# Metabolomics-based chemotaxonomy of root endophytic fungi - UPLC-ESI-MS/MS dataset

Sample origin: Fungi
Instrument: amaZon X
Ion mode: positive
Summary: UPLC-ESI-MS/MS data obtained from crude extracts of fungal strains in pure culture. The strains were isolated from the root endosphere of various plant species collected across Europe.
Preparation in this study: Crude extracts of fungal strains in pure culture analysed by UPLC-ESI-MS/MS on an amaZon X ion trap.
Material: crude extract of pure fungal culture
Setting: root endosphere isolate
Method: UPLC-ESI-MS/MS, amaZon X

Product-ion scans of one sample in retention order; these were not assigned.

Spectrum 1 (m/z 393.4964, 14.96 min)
<peaks>
268.010 / 1.00
269.034 / 0.45
266.985 / 0.36
268.198 / 0.34
322.921 / 0.24
375.106 / 0.21
335.145 / 0.14
210.967 / 0.14
208.928 / 0.12
336.084 / 0.12
334.946 / 0.11
146.866 / 0.09
292.022 / 0.08
264.990 / 0.08
224.076 / 0.08
253.152 / 0.06
212.978 / 0.06
352.397 / 0.06
221.053 / 0.05
241.021 / 0.05
186.022 / 0.05
252.897 / 0.05
154.959 / 0.05
282.991 / 0.05
172.959 / 0.04
375.343 / 0.04
181.052 / 0.04
251.181 / 0.04
</peaks>

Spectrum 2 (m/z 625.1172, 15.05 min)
<peaks>
623.551 / 1.00
425.069 / 0.75
579.107 / 0.22
426.110 / 0.19
366.053 / 0.13
580.137 / 0.11
567.178 / 0.11
477.240 / 0.10
295.991 / 0.09
366.991 / 0.09
493.078 / 0.08
606.454 / 0.08
286.995 / 0.07
399.101 / 0.07
275.086 / 0.07
342.995 / 0.07
608.445 / 0.06
293.928 / 0.06
443.022 / 0.06
542.402 / 0.06
537.169 / 0.06
605.054 / 0.05
607.413 / 0.05
623.093 / 0.05
419.069 / 0.05
606.780 / 0.05
606.258 / 0.05
284.022 / 0.05
</peaks>

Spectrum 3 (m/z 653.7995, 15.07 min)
<peaks>
317.041 / 1.00
373.029 / 0.30
318.000 / 0.10
571.111 / 0.08
318.164 / 0.07
543.286 / 0.07
634.456 / 0.06
373.975 / 0.06
370.084 / 0.05
483.197 / 0.05
314.964 / 0.05
316.116 / 0.05
423.163 / 0.05
479.267 / 0.05
267.960 / 0.05
509.116 / 0.04
553.397 / 0.04
341.053 / 0.04
607.520 / 0.04
573.322 / 0.04
248.959 / 0.04
637.428 / 0.04
517.217 / 0.04
635.659 / 0.04
463.119 / 0.04
330.178 / 0.04
609.178 / 0.03
636.710 / 0.03
</peaks>

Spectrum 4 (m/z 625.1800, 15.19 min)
<peaks>
623.419 / 1.00
339.084 / 0.17
315.012 / 0.16
253.116 / 0.14
455.178 / 0.13
391.038 / 0.11
605.649 / 0.10
578.523 / 0.09
286.940 / 0.09
387.085 / 0.09
597.147 / 0.09
607.213 / 0.08
579.223 / 0.08
514.334 / 0.08
368.120 / 0.08
569.161 / 0.08
608.330 / 0.08
367.049 / 0.08
381.179 / 0.08
341.129 / 0.08
580.338 / 0.07
605.209 / 0.07
425.210 / 0.07
420.028 / 0.07
311.084 / 0.07
589.460 / 0.07
433.053 / 0.07
466.209 / 0.06
</peaks>

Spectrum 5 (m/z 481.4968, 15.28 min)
<peaks>
355.036 / 1.00
282.955 / 0.35
325.125 / 0.29
356.020 / 0.22
226.853 / 0.19
425.054 / 0.18
435.148 / 0.16
398.991 / 0.15
298.234 / 0.15
453.959 / 0.14
463.278 / 0.14
244.029 / 0.14
479.303 / 0.12
465.175 / 0.12
257.065 / 0.12
406.991 / 0.11
454.308 / 0.11
356.868 / 0.10
295.084 / 0.09
327.022 / 0.08
464.964 / 0.07
408.896 / 0.06
188.834 / 0.05
325.974 / 0.05
296.053 / 0.04
253.240 / 0.04
409.772 / 0.04
273.178 / 0.04
</peaks>

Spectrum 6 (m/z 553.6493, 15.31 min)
<peaks>
311.132 / 1.00
270.181 / 0.56
299.176 / 0.47
474.137 / 0.41
479.103 / 0.40
313.066 / 0.31
508.329 / 0.29
354.276 / 0.26
536.477 / 0.26
283.007 / 0.24
255.147 / 0.21
472.084 / 0.21
537.164 / 0.20
509.248 / 0.19
409.084 / 0.17
475.046 / 0.17
448.215 / 0.16
326.178 / 0.16
318.146 / 0.16
296.128 / 0.16
535.337 / 0.16
220.888 / 0.15
473.741 / 0.14
269.116 / 0.14
524.370 / 0.13
551.421 / 0.13
410.117 / 0.12
269.866 / 0.12
</peaks>

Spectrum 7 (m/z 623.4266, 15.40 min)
<peaks>
621.495 / 1.00
259.147 / 0.26
375.027 / 0.26
373.334 / 0.25
367.167 / 0.24
526.334 / 0.23
366.178 / 0.21
349.084 / 0.20
539.993 / 0.18
331.053 / 0.18
603.442 / 0.18
590.492 / 0.18
553.306 / 0.17
539.361 / 0.17
604.443 / 0.17
551.303 / 0.17
198.896 / 0.14
401.960 / 0.13
352.115 / 0.13
567.241 / 0.13
513.022 / 0.13
293.099 / 0.12
481.335 / 0.12
579.141 / 0.12
605.575 / 0.10
415.115 / 0.10
419.053 / 0.09
563.183 / 0.09
</peaks>

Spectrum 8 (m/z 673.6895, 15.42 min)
<peaks>
585.357 / 1.00
655.433 / 0.61
656.308 / 0.43
586.279 / 0.31
391.041 / 0.24
335.990 / 0.21
503.268 / 0.21
334.994 / 0.20
419.060 / 0.20
544.300 / 0.18
655.589 / 0.17
628.602 / 0.12
447.200 / 0.12
617.370 / 0.11
656.620 / 0.11
533.329 / 0.11
547.389 / 0.10
654.611 / 0.10
558.178 / 0.10
222.981 / 0.10
615.335 / 0.10
457.022 / 0.09
521.224 / 0.09
591.153 / 0.09
565.312 / 0.09
637.489 / 0.09
534.278 / 0.08
389.067 / 0.08
</peaks>

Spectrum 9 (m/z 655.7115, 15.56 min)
<peaks>
319.006 / 1.00
375.017 / 0.27
319.963 / 0.23
636.708 / 0.23
638.516 / 0.20
339.084 / 0.18
317.117 / 0.14
641.966 / 0.14
637.463 / 0.13
619.439 / 0.11
515.272 / 0.09
511.147 / 0.08
311.154 / 0.08
375.990 / 0.08
377.022 / 0.07
455.062 / 0.07
639.578 / 0.07
504.522 / 0.06
401.022 / 0.05
488.209 / 0.05
575.179 / 0.05
373.365 / 0.05
443.147 / 0.05
595.178 / 0.05
610.243 / 0.04
279.178 / 0.04
398.802 / 0.04
637.614 / 0.04
</peaks>

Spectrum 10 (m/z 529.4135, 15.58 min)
<peaks>
510.269 / 1.00
511.277 / 0.75
498.254 / 0.42
480.302 / 0.35
482.250 / 0.30
512.173 / 0.23
513.402 / 0.16
484.312 / 0.15
176.911 / 0.13
403.053 / 0.13
451.241 / 0.13
499.271 / 0.12
369.164 / 0.12
233.983 / 0.11
304.147 / 0.11
282.897 / 0.10
482.048 / 0.10
499.496 / 0.09
444.241 / 0.09
418.147 / 0.08
213.967 / 0.08
315.959 / 0.08
446.053 / 0.08
299.913 / 0.08
492.242 / 0.08
284.022 / 0.08
220.065 / 0.07
296.053 / 0.07
</peaks>

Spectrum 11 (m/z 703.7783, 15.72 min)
<peaks>
569.284 / 1.00
418.922 / 0.97
570.335 / 0.47
420.009 / 0.24
622.205 / 0.14
685.568 / 0.13
424.115 / 0.12
262.936 / 0.12
577.350 / 0.09
571.304 / 0.09
563.574 / 0.08
660.334 / 0.07
577.107 / 0.07
435.116 / 0.07
349.871 / 0.06
285.055 / 0.06
505.272 / 0.06
623.376 / 0.06
621.338 / 0.06
525.085 / 0.06
475.209 / 0.05
350.928 / 0.05
350.056 / 0.05
525.341 / 0.05
573.429 / 0.05
469.303 / 0.05
685.056 / 0.05
644.647 / 0.05
</peaks>

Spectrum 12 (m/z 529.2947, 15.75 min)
<peaks>
510.266 / 1.00
511.266 / 0.23
482.236 / 0.20
233.968 / 0.14
512.388 / 0.14
483.276 / 0.12
498.216 / 0.11
415.004 / 0.11
480.081 / 0.10
500.214 / 0.08
276.128 / 0.06
316.022 / 0.06
513.133 / 0.05
527.291 / 0.05
492.269 / 0.05
267.147 / 0.05
481.022 / 0.05
358.904 / 0.05
328.072 / 0.05
250.148 / 0.04
444.876 / 0.04
468.176 / 0.04
473.241 / 0.04
362.231 / 0.04
317.141 / 0.04
358.178 / 0.04
176.084 / 0.04
287.178 / 0.04
</peaks>
